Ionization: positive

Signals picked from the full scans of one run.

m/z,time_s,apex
746.574,949,8.3e1
630.612,949,7.9e1
628.579,949,7.9e1
415.313,949,6.4e1
623.642,949,4.7e1
611.630,949,4.2e1
608.612,949,1.2e2
335.282,949,1.1e2
579.568,949,9.3e1
616.591,949,8.1e1
481.447,949,8.1e1
441.371,949,8.0e1
605.588,949,6.5e1
456.449,949,5.8e1
426.404,949,5.4e1
560.522,950,1.3e2
556.453,950,1.2e2
530.466,950,9.8e1
380.327,950,8.1e1
505.451,950,8.1e1
461.385,950,7.5e1
515.428,950,6.7e1
545.488,950,5.6e1
633.617,950,5.5e1
541.557,950,5.3e1
394.227,950,4.4e1
217.108,950,3.8e1
551.538,950,1.1e2
557.472,950,8.5e1
664.677,950,6.9e1
554.452,950,6.1e1
637.651,950,5.5e1
688.678,950,5.0e1
649.639,950,5.0e1
511.400,950,4.7e1
529.428,951,1.1e2
518.470,951,1.1e2
702.550,951,1.1e2
523.507,951,9.4e1
591.566,951,8.9e1
